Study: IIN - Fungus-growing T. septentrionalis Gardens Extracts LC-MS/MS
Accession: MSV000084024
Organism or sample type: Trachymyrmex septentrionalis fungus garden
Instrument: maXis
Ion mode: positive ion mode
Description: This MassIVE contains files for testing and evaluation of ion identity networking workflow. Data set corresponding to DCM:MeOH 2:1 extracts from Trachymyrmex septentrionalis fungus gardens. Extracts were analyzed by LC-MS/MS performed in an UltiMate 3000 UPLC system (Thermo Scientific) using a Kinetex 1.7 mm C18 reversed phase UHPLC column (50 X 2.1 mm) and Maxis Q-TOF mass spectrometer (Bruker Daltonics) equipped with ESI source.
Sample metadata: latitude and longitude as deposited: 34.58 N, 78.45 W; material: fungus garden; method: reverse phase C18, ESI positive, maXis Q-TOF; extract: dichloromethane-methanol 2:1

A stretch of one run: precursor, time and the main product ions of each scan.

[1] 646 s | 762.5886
<pre>
762.589 1.000
650.468 0.416
651.471 0.193
494.345 0.173
621.482 0.157
538.342 0.122
436.270 0.118
288.129 0.109
694.581 0.104
759.560 0.099
146.003 0.093
493.339 0.093
352.129 0.092
344.184 0.090
760.650 0.082
216.138 0.070
600.520 0.070
691.631 0.068
599.518 0.066
760.556 0.065
691.431 0.062
492.325 0.061
164.020 0.058
714.962 0.058
316.120 0.056
120.964 0.054
426.208 0.054
607.467 0.053
380.208 0.052
494.411 0.052
606.527 0.052
287.007 0.052
600.481 0.052
442.706 0.051
719.453 0.051
448.471 0.050
</pre>

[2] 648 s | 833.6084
<pre>
833.614 1.000
355.065 0.539
285.100 0.494
267.088 0.350
221.080 0.341
831.603 0.317
299.065 0.311
831.572 0.285
773.585 0.274
344.985 0.235
767.485 0.235
675.493 0.169
285.002 0.167
281.063 0.166
429.082 0.155
241.089 0.149
698.012 0.147
721.453 0.144
342.019 0.139
398.223 0.133
136.979 0.127
172.978 0.127
772.574 0.127
707.988 0.121
147.060 0.119
148.083 0.118
225.045 0.115
525.367 0.113
356.089 0.111
660.479 0.111
169.064 0.110
469.179 0.110
250.069 0.108
226.949 0.107
402.972 0.105
224.062 0.104
</pre>

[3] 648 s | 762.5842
<pre>
762.588 1.000
650.466 0.282
494.348 0.185
418.261 0.148
760.622 0.119
651.451 0.118
198.991 0.112
604.463 0.109
651.488 0.095
539.339 0.087
691.650 0.081
677.579 0.079
313.209 0.076
550.405 0.074
232.023 0.072
290.209 0.071
599.514 0.071
760.447 0.071
676.601 0.070
423.355 0.068
502.338 0.068
152.072 0.068
251.130 0.068
226.953 0.065
622.521 0.065
417.093 0.064
691.439 0.063
328.143 0.062
307.138 0.061
531.388 0.061
190.129 0.060
351.213 0.060
262.138 0.059
148.043 0.058
719.981 0.058
352.130 0.057
</pre>

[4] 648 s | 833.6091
<pre>
833.610 1.000
356.076 0.479
355.078 0.365
831.602 0.251
239.097 0.250
285.096 0.234
147.070 0.159
417.042 0.154
267.077 0.150
222.084 0.124
205.083 0.120
764.705 0.120
227.038 0.119
773.580 0.118
763.615 0.111
299.058 0.107
721.478 0.101
676.585 0.100
138.055 0.098
592.981 0.096
767.443 0.096
287.003 0.093
775.595 0.093
281.008 0.092
774.643 0.092
175.029 0.091
543.418 0.091
357.061 0.089
831.188 0.089
149.040 0.087
195.104 0.087
286.107 0.087
662.485 0.087
208.035 0.085
431.079 0.085
401.968 0.084
</pre>

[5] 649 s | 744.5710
<pre>
676.585 1.000
677.587 0.365
195.003 0.171
678.597 0.126
</pre>

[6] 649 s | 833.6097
<pre>
833.620 1.000
831.600 0.415
221.081 0.393
239.099 0.274
281.056 0.261
285.099 0.206
355.068 0.183
774.585 0.180
267.085 0.175
356.061 0.173
249.077 0.158
268.089 0.154
299.056 0.151
240.094 0.148
832.068 0.140
176.972 0.137
788.465 0.137
175.082 0.133
503.102 0.130
341.028 0.129
283.062 0.124
270.191 0.123
631.248 0.119
489.069 0.117
342.101 0.115
231.192 0.113
173.073 0.112
831.510 0.109
198.975 0.108
717.409 0.105
773.642 0.105
595.385 0.102
150.044 0.101
342.029 0.101
415.044 0.101
340.047 0.098
</pre>

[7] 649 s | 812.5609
<pre>
676.584 1.000
677.590 0.191
678.598 0.166
698.570 0.082
808.594 0.076
808.624 0.066
809.485 0.059
184.076 0.057
140.961 0.056
777.562 0.054
338.269 0.053
352.237 0.053
677.667 0.053
219.997 0.050
809.432 0.050
690.668 0.050
767.442 0.047
673.046 0.044
810.473 0.044
456.217 0.043
554.394 0.043
622.915 0.042
633.464 0.042
677.492 0.041
809.567 0.041
</pre>

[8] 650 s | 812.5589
<pre>
676.584 1.000
677.588 0.447
195.097 0.132
678.605 0.130
305.240 0.098
809.662 0.094
236.028 0.091
808.592 0.091
236.007 0.079
676.503 0.076
524.278 0.073
676.790 0.070
323.193 0.066
184.075 0.064
387.193 0.064
309.038 0.063
705.622 0.062
809.284 0.062
477.480 0.060
348.267 0.059
557.499 0.058
605.078 0.058
744.931 0.058
505.025 0.053
556.399 0.052
698.552 0.052
732.986 0.050
772.171 0.050
676.284 0.049
809.331 0.049
809.443 0.048
779.023 0.046
677.472 0.045
771.979 0.044
777.610 0.042
741.468 0.040
</pre>

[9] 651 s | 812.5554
<pre>
676.587 1.000
677.593 0.295
678.583 0.093
201.033 0.091
126.976 0.088
691.646 0.087
795.021 0.082
233.170 0.074
743.679 0.067
351.175 0.066
810.482 0.066
622.031 0.065
119.080 0.063
577.989 0.063
467.231 0.062
115.965 0.061
237.027 0.059
206.023 0.052
397.391 0.050
470.743 0.050
753.624 0.050
810.602 0.050
743.722 0.049
241.937 0.048
455.348 0.047
725.364 0.047
777.609 0.047
553.296 0.046
680.517 0.042
217.099 0.041
745.616 0.041
763.587 0.040
</pre>

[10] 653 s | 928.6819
<pre>
928.684 1.000
926.671 0.358
184.075 0.159
816.564 0.156
267.172 0.143
264.067 0.132
323.112 0.129
655.292 0.119
142.938 0.107
497.306 0.106
776.000 0.102
332.058 0.096
545.221 0.096
834.951 0.096
337.171 0.093
926.578 0.093
889.620 0.083
378.277 0.080
764.498 0.079
397.001 0.069
802.024 0.069
925.525 0.067
667.379 0.066
926.535 0.066
440.222 0.064
539.233 0.064
542.232 0.064
362.150 0.063
924.739 0.063
393.926 0.060
868.671 0.060
869.611 0.060
869.686 0.060
925.570 0.060
630.246 0.059
811.432 0.059
</pre>

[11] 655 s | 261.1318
<pre>
115.965 1.000
220.174 0.893
203.055 0.710
153.102 0.686
123.100 0.628
210.882 0.595
206.155 0.587
98.095 0.529
245.149 0.512
161.968 0.223
</pre>

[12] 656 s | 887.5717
<pre>
887.567 1.000
827.564 0.177
594.277 0.126
818.780 0.090
828.552 0.073
533.245 0.071
595.251 0.068
111.115 0.067
609.247 0.063
682.954 0.063
809.537 0.063
885.582 0.063
486.380 0.059
884.472 0.056
593.301 0.055
275.987 0.053
309.089 0.053
604.180 0.053
607.424 0.053
500.369 0.051
720.606 0.051
619.485 0.050
829.540 0.050
823.617 0.047
563.459 0.046
445.251 0.045
459.233 0.045
487.251 0.041
593.256 0.038
675.194 0.038
607.586 0.036
634.925 0.035
828.467 0.034
619.429 0.029
799.883 0.029
</pre>
